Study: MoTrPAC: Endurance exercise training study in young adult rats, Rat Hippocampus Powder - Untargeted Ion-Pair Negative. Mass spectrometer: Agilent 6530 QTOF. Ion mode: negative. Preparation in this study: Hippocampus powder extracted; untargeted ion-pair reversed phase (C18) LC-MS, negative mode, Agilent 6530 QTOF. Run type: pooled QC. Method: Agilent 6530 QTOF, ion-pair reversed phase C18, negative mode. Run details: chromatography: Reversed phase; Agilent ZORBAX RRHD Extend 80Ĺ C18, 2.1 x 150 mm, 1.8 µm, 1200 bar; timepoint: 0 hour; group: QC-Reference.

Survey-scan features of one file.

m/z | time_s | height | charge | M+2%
1180.096 | 898 | 1.1e3 | - | -
1123.445 | 898 | 1.0e3 | 1 | -
854.501 | 898 | 8.2e2 | - | -
572.307 | 899 | 2.2e3 | - | -
942.103 | 899 | 2.2e3 | 1 | -
670.234 | 899 | 2.0e3 | - | -
769.329 | 899 | 1.6e3 | 1 | -
766.354 | 899 | 1.1e3 | - | -
854.305 | 899 | 1.1e3 | - | -
588.328 | 899 | 9.1e2 | - | -
1095.120 | 899 | 8.3e2 | - | -
497.316 | 900 | 1.8e3 | - | -
561.257 | 900 | 1.5e3 | - | -
772.302 | 900 | 1.3e3 | 1 | -
1019.609 | 900 | 1.2e3 | 1 | -
857.279 | 900 | 1.1e3 | - | -
482.346 | 900 | 1.0e3 | - | -
844.517 | 901 | 2.3e3 | 1 | -
882.534 | 901 | 1.9e3 | 1 | -
745.326 | 901 | 1.6e3 | - | -
143.991 | 901 | 1.5e3 | - | -
504.311 | 901 | 1.4e3 | - | -
830.302 | 901 | 1.1e3 | - | -
568.335 | 901 | 9.4e2 | - | -
1014.468 | 901 | 7.8e2 | - | -
542.301 | 901 | 7.7e2 | - | -
930.497 | 901 | 7.3e2 | - | -
387.027 | 901 | 7.2e2 | - | -
540.330 | 902 | 1.8e3 | - | -
1097.681 | 902 | 1.2e3 | - | -
1121.673 | 902 | 1.1e3 | 1 | -
967.512 | 902 | 1.1e3 | - | -
671.349 | 902 | 8.5e2 | - | -
995.614 | 902 | 8.2e2 | - | -
644.350 | 902 | 8.1e2 | - | -
731.212 | 902 | 7.8e2 | - | -
827.328 | 902 | 7.5e2 | - | -
509.155 | 903 | 2.8e3 | 1 | -
943.511 | 903 | 2.1e3 | - | -
594.134 | 903 | 2.1e3 | - | -
748.303 | 903 | 1.9e3 | - | -
742.352 | 903 | 1.4e3 | - | -
1019.022 | 903 | 1.3e3 | - | -
1028.488 | 903 | 1.2e3 | 1 | -
601.409 | 903 | 1.1e3 | - | -
1040.037 | 903 | 1.1e3 | - | -
447.214 | 903 | 1.1e3 | - | -
519.367 | 903 | 9.4e2 | - | -
1198.442 | 903 | 8.3e2 | - | -
915.477 | 903 | 8.1e2 | - | -
565.342 | 903 | 7.2e2 | - | -
764.088 | 904 | 2.1e3 | - | -
830.501 | 904 | 1.2e3 | 1 | -
833.280 | 904 | 1.0e3 | - | -
681.299 | 904 | 9.6e2 | - | -
1113.465 | 904 | 9.4e2 | - | -
1047.484 | 904 | 9.0e2 | - | -
732.625 | 904 | 8.2e2 | - | -
680.362 | 905 | 1.8e3 | - | -
934.042 | 905 | 1.7e3 | - | -
849.064 | 905 | 1.6e3 | - | -
1104.002 | 905 | 1.3e3 | - | -
526.294 | 905 | 1.2e3 | - | -
682.286 | 905 | 1.1e3 | - | -
887.499 | 905 | 9.3e2 | - | -
765.339 | 906 | 1.1e3 | - | -
596.343 | 908 | 2.7e3 | - | -
640.285 | 908 | 1.1e3 | - | -
628.313 | 909 | 1.4e3 | - | -
632.286 | 909 | 1.2e3 | - | -
721.273 | 909 | 1.0e3 | - | -
571.854 | 912 | 1.9e3 | - | -
570.333 | 912 | 1.8e3 | - | -
425.258 | 912 | 1.6e3 | - | -
231.943 | 912 | 1.4e3 | - | -
1122.994 | 912 | 1.2e3 | - | -
1038.018 | 912 | 1.1e3 | - | -
498.315 | 912 | 9.0e2 | - | -
630.315 | 912 | 8.9e2 | - | -
791.586 | 912 | 8.0e2 | - | -
383.221 | 913 | 2.8e3 | - | -
889.229 | 913 | 1.7e3 | - | -
631.335 | 913 | 1.6e3 | - | -
469.285 | 913 | 1.6e3 | - | -
316.920 | 913 | 1.5e3 | - | -
668.311 | 913 | 1.4e3 | - | -
716.257 | 913 | 1.4e3 | - | -
493.340 | 913 | 1.3e3 | - | -
468.199 | 913 | 1.2e3 | - | -
568.321 | 913 | 1.2e3 | - | -
1059.180 | 913 | 1.0e3 | - | -
862.270 | 913 | 1.0e3 | - | -
1144.165 | 913 | 9.3e2 | - | -
585.303 | 913 | 7.3e2 | - | -
478.296 | 914 | 2.8e3 | - | -
481.331 | 914 | 2.4e3 | 1 | -
605.361 | 914 | 2.3e3 | - | -
719.274 | 914 | 2.2e3 | - | -
687.385 | 914 | 2.2e3 | 1 | -
692.313 | 914 | 1.9e3 | 1 | -
801.234 | 914 | 1.8e3 | - | -
753.291 | 914 | 1.6e3 | - | -
804.253 | 914 | 1.6e3 | - | -
923.246 | 914 | 1.5e3 | - | -
838.271 | 914 | 1.4e3 | - | -
497.315 | 914 | 1.2e3 | - | -
974.206 | 914 | 1.2e3 | - | -
953.042 | 914 | 1.2e3 | - | -
971.184 | 914 | 1.2e3 | - | -
673.368 | 914 | 1.1e3 | - | -
684.411 | 914 | 1.1e3 | - | -
458.349 | 914 | 1.1e3 | - | -
543.366 | 914 | 1.1e3 | - | -
760.427 | 914 | 1.0e3 | - | -
1008.222 | 914 | 1.0e3 | - | -
491.325 | 914 | 1.0e3 | - | -
947.247 | 914 | 9.5e2 | - | -
461.365 | 914 | 9.2e2 | - | -
618.301 | 914 | 8.0e2 | - | -
471.266 | 914 | 7.2e2 | - | -
447.173 | 915 | 2.0e3 | - | -
607.513 | 915 | 1.1e3 | - | -
545.281 | 915 | 1.0e3 | - | -
460.283 | 915 | 7.6e2 | - | -
537.257 | 916 | 2.1e3 | 1 | -
659.428 | 916 | 2.0e3 | - | -
526.200 | 916 | 1.8e3 | - | -
622.235 | 916 | 1.8e3 | - | -
942.504 | 916 | 1.7e3 | - | -
662.401 | 916 | 1.3e3 | - | -
459.127 | 916 | 1.2e3 | - | -
529.176 | 916 | 1.1e3 | - | -
823.612 | 916 | 9.4e2 | - | -
608.203 | 916 | 9.4e2 | - | -
1129.626 | 916 | 8.6e2 | - | -
796.548 | 917 | 2.5e3 | 1 | -
939.528 | 917 | 2.2e3 | - | -
523.227 | 917 | 1.8e3 | - | -
1032.586 | 917 | 1.7e3 | 1 | -
528.474 | 917 | 1.7e3 | - | -
534.281 | 917 | 1.6e3 | - | -
1024.499 | 917 | 1.3e3 | - | -
707.211 | 917 | 1.0e3 | - | -
1069.191 | 917 | 9.8e2 | - | -
612.385 | 917 | 9.7e2 | - | -
1019.649 | 917 | 8.8e2 | - | -
1117.563 | 917 | 8.7e2 | - | -
1041.633 | 917 | 8.1e2 | - | -
727.409 | 917 | 7.8e2 | - | -
475.327 | 917 | 7.8e2 | - | -
970.134 | 918 | 2.1e3 | 1 | -
394.182 | 918 | 1.4e3 | - | -
1022.666 | 918 | 1.3e3 | 1 | -
891.281 | 918 | 1.3e3 | - | -
473.212 | 918 | 9.2e2 | - | -
936.555 | 918 | 8.5e2 | - | -
1109.476 | 918 | 8.4e2 | - | -
592.292 | 918 | 7.9e2 | - | -
540.333 | 919 | 2.8e3 | 1 | -
309.205 | 919 | 2.7e3 | - | -
1131.679 | 919 | 2.7e3 | - | -
530.302 | 919 | 1.8e3 | - | -
455.411 | 919 | 1.6e3 | - | -
391.208 | 919 | 1.5e3 | - | -
476.186 | 919 | 1.1e3 | - | -
351.220 | 919 | 1.1e3 | - | -
390.311 | 919 | 9.9e2 | - | -
583.256 | 919 | 9.2e2 | - | -
809.278 | 920 | 2.3e3 | 1 | -
894.254 | 920 | 1.4e3 | 1 | -
888.307 | 920 | 1.4e3 | - | -
321.210 | 920 | 1.3e3 | - | -
792.483 | 920 | 1.0e3 | - | -
982.674 | 920 | 9.6e2 | - | -
561.355 | 920 | 8.5e2 | - | -
905.493 | 920 | 7.8e2 | - | -
1076.654 | 920 | 7.6e2 | - | -
281.248 | 921 | 2.8e3 | - | -
413.291 | 921 | 2.4e3 | - | -
1045.665 | 921 | 2.1e3 | 1 | -
820.518 | 921 | 2.0e3 | 1 | -
806.304 | 921 | 2.0e3 | 1 | -
803.329 | 921 | 1.8e3 | 1 | -
806.502 | 921 | 1.6e3 | - | -
485.282 | 921 | 1.0e3 | - | -
141.017 | 921 | 8.3e2 | - | -
981.441 | 921 | 7.4e2 | - | -
725.305 | 922 | 1.6e3 | - | -
1152.630 | 922 | 1.3e3 | 1 | -
1067.647 | 922 | 1.1e3 | 1 | -
112.986 | 922 | 8.5e2 | - | -
569.347 | 922 | 8.1e2 | - | -
912.229 | 922 | 7.8e2 | - | -
495.336 | 922 | 7.6e2 | - | -
976.260 | 922 | 7.5e2 | - | -
572.317 | 923 | 2.5e3 | - | -
563.272 | 923 | 2.4e3 | - | -
973.625 | 923 | 2.3e3 | 1 | -
822.609 | 923 | 1.8e3 | - | -
484.366 | 923 | 1.0e3 | - | -
1143.576 | 923 | 8.7e2 | - | -
827.247 | 923 | 8.4e2 | - | -
437.291 | 924 | 2.1e3 | - | -
1058.604 | 924 | 1.8e3 | 1 | -
1075.694 | 924 | 1.5e3 | 1 | -
648.248 | 924 | 1.5e3 | - | -
1023.485 | 924 | 1.4e3 | - | -
395.247 | 924 | 1.4e3 | - | -
589.389 | 924 | 1.3e3 | - | -
528.311 | 924 | 1.2e3 | - | -
733.226 | 924 | 1.0e3 | - | -
1040.033 | 924 | 8.3e2 | - | -
988.158 | 924 | 8.0e2 | - | -
148.970 | 924 | 7.7e2 | - | -
830.552 | 925 | 2.4e3 | 1 | -
729.384 | 925 | 2.1e3 | 1 | -
833.527 | 925 | 1.9e3 | - | -
834.531 | 925 | 1.6e3 | - | -
856.565 | 925 | 1.3e3 | 1 | -
750.317 | 925 | 1.3e3 | - | -
553.423 | 925 | 1.3e3 | - | -
915.528 | 925 | 1.1e3 | - | -
505.176 | 925 | 9.9e2 | - | -
835.293 | 925 | 9.3e2 | - | -
747.341 | 925 | 9.2e2 | - | -
585.408 | 925 | 7.7e2 | - | -
1178.178 | 926 | 2.6e3 | 1 | -
859.541 | 926 | 1.6e3 | 1 | -
614.401 | 926 | 1.4e3 | - | -
1104.684 | 926 | 1.4e3 | 1 | -
584.205 | 926 | 1.3e3 | - | -
566.348 | 926 | 1.2e3 | - | -
805.629 | 926 | 1.0e3 | - | -
918.506 | 926 | 9.7e2 | - | -
611.427 | 927 | 2.3e3 | 1 | -
907.542 | 927 | 2.1e3 | 1 | -
537.416 | 927 | 2.0e3 | 1 | -
423.173 | 927 | 1.6e3 | - | -
600.410 | 927 | 1.6e3 | - | -
821.435 | 927 | 1.4e3 | - | -
685.439 | 927 | 1.3e3 | - | -
633.351 | 927 | 1.3e3 | - | -
587.180 | 927 | 1.3e3 | - | -
630.376 | 927 | 1.2e3 | - | -
435.129 | 927 | 1.2e3 | - | -
1189.660 | 927 | 9.9e2 | 1 | -
904.567 | 927 | 8.4e2 | - | -
410.163 | 927 | 8.0e2 | - | -
494.214 | 928 | 2.1e3 | 1 | -
491.239 | 928 | 2.0e3 | - | -
688.418 | 928 | 1.9e3 | 1 | -
497.188 | 928 | 1.9e3 | - | -
655.472 | 928 | 1.9e3 | 1 | -
499.228 | 928 | 1.4e3 | - | -
576.217 | 928 | 8.6e2 | - | -
592.463 | 928 | 7.5e2 | - | -
607.494 | 929 | 2.4e3 | - | -
984.149 | 929 | 2.2e3 | - | -
509.147 | 929 | 1.6e3 | - | -
1094.654 | 929 | 1.2e3 | - | -
742.272 | 929 | 8.5e2 | - | -
484.275 | 929 | 8.0e2 | - | -
586.341 | 929 | 7.4e2 | - | -
678.397 | 929 | 7.3e2 | - | -
1024.209 | 930 | 2.4e3 | 1 | -
939.232 | 930 | 2.3e3 | 1 | -
681.324 | 930 | 2.0e3 | - | -
1109.186 | 930 | 1.8e3 | - | -
1194.163 | 930 | 1.5e3 | - | -
1179.631 | 930 | 7.8e2 | - | -
591.462 | 931 | 1.3e3 | - | -
743.447 | 931 | 9.6e2 | - | -
467.373 | 931 | 9.2e2 | - | -
508.326 | 931 | 8.0e2 | - | -
539.429 | 931 | 7.9e2 | - | -
776.196 | 932 | 1.8e3 | 1 | -
664.415 | 932 | 1.1e3 | - | -
1116.105 | 932 | 8.7e2 | - | -
518.288 | 932 | 8.5e2 | - | -
569.356 | 932 | 8.4e2 | - | -
606.239 | 933 | 2.0e3 | - | -
691.217 | 933 | 1.9e3 | - | -
861.171 | 933 | 1.6e3 | 1 | -
946.150 | 933 | 1.5e3 | - | -
1031.129 | 933 | 1.3e3 | - | -
643.238 | 933 | 1.1e3 | - | -
983.140 | 933 | 1.0e3 | - | -
883.614 | 933 | 7.3e2 | - | -
552.217 | 934 | 2.6e3 | - | -
485.144 | 934 | 2.6e3 | 1 | -
631.256 | 934 | 2.5e3 | 1 | -
555.192 | 934 | 2.3e3 | - | -
549.243 | 934 | 2.0e3 | - | -
637.195 | 934 | 1.5e3 | - | -
634.221 | 934 | 1.5e3 | - | -
883.545 | 934 | 1.4e3 | - | -
558.167 | 934 | 1.4e3 | - | -
799.412 | 934 | 1.3e3 | - | -
886.191 | 934 | 1.3e3 | - | -
796.438 | 934 | 1.3e3 | - | -
640.168 | 934 | 1.3e3 | - | -
568.314 | 934 | 1.2e3 | - | -
971.862 | 934 | 1.2e3 | 1 | -
728.595 | 934 | 1.1e3 | 1 | -
728.215 | 934 | 1.1e3 | - | -
632.473 | 934 | 1.0e3 | - | -
446.334 | 934 | 9.4e2 | - | -
909.557 | 934 | 7.8e2 | - | -
470.261 | 935 | 2.7e3 | - | -
782.570 | 935 | 1.7e3 | - | -
231.944 | 935 | 1.7e3 | - | -
716.237 | 935 | 1.6e3 | - | -
801.212 | 935 | 1.3e3 | 1 | -
445.332 | 935 | 1.1e3 | - | -
796.258 | 935 | 1.0e3 | - | -
520.314 | 935 | 9.2e2 | - | -
1056.148 | 935 | 8.9e2 | - | -
971.168 | 935 | 8.5e2 | - | -
457.317 | 935 | 8.0e2 | - | -
931.677 | 936 | 2.0e3 | - | -
609.350 | 936 | 1.8e3 | 1 | -
656.316 | 936 | 1.5e3 | - | -
464.286 | 936 | 1.2e3 | - | -
546.284 | 936 | 1.1e3 | - | -
607.245 | 937 | 2.1e3 | - | -
772.436 | 937 | 2.0e3 | - | -
390.269 | 937 | 1.9e3 | - | -
538.352 | 937 | 1.9e3 | 1 | -
650.367 | 937 | 1.3e3 | - | -
992.653 | 937 | 1.1e3 | - | -
812.584 | 937 | 1.1e3 | - | -
857.416 | 937 | 9.7e2 | - | -
495.300 | 937 | 9.5e2 | - | -
1142.124 | 937 | 9.3e2 | - | -
885.559 | 937 | 7.9e2 | - | -
534.166 | 938 | 2.9e3 | - | -
610.220 | 938 | 2.3e3 | - | -
989.681 | 938 | 1.7e3 | 1 | -
859.542 | 938 | 1.6e3 | 1 | -
856.569 | 938 | 1.4e3 | 1 | -
882.603 | 938 | 1.2e3 | - | -
996.221 | 938 | 1.1e3 | - | -
769.462 | 938 | 1.1e3 | - | -
1081.201 | 938 | 9.9e2 | - | -
1057.144 | 938 | 9.6e2 | - | -
972.166 | 938 | 9.5e2 | - | -
468.284 | 938 | 7.6e2 | - | -
826.271 | 939 | 2.0e3 | - | -
1185.898 | 939 | 2.0e3 | 1 | -
836.387 | 939 | 1.8e3 | - | -
547.279 | 939 | 1.8e3 | - | -
911.248 | 939 | 1.5e3 | - | -
758.572 | 939 | 1.3e3 | - | -
751.644 | 939 | 1.3e3 | - | -
912.445 | 939 | 1.2e3 | 1 | -
870.581 | 939 | 1.2e3 | - | -
764.521 | 939 | 1.2e3 | - | -
826.596 | 939 | 1.2e3 | - | -
675.414 | 939 | 1.1e3 | - | -
711.543 | 939 | 1.1e3 | - | -
1076.785 | 939 | 1.1e3 | 1 | -
1053.636 | 939 | 1.1e3 | 1 | -
786.124 | 939 | 1.1e3 | - | -
821.035 | 939 | 8.7e2 | - | -
619.541 | 939 | 8.5e2 | - | -
941.548 | 939 | 7.9e2 | - | -
1129.683 | 939 | 7.4e2 | - | -
241.218 | 940 | 1.8e3 | - | -
698.172 | 940 | 1.7e3 | - | -
827.466 | 940 | 1.7e3 | 1 | -
427.193 | 940 | 1.6e3 | - | -
619.145 | 940 | 1.6e3 | - | -
543.440 | 940 | 1.6e3 | - | -
704.122 | 940 | 1.4e3 | - | -
750.642 | 940 | 1.3e3 | - | -
379.158 | 940 | 1.3e3 | - | -
570.328 | 940 | 1.2e3 | - | -
1003.365 | 940 | 1.1e3 | - | -
921.365 | 940 | 1.1e3 | 1 | -
1132.666 | 940 | 1.0e3 | - | -
717.235 | 940 | 1.0e3 | - | -
643.397 | 940 | 8.3e2 | - | -
347.219 | 940 | 7.8e2 | - | -
450.192 | 941 | 1.9e3 | - | -
632.255 | 941 | 1.8e3 | - | -
915.415 | 941 | 1.8e3 | 1 | -
701.147 | 941 | 1.7e3 | 1 | -
918.392 | 941 | 1.6e3 | 1 | -
327.197 | 941 | 1.5e3 | - | -
678.389 | 941 | 1.4e3 | - | -
1166.179 | 941 | 1.3e3 | - | -
695.197 | 941 | 1.2e3 | - | -
871.582 | 941 | 1.2e3 | - | -
1135.635 | 941 | 1.1e3 | 1 | -
641.464 | 941 | 1.0e3 | - | -
871.100 | 941 | 9.3e2 | - | -
535.169 | 941 | 9.2e2 | - | -
886.575 | 941 | 8.4e2 | - | -
998.169 | 942 | 1.6e3 | - | -
947.865 | 942 | 1.6e3 | - | -
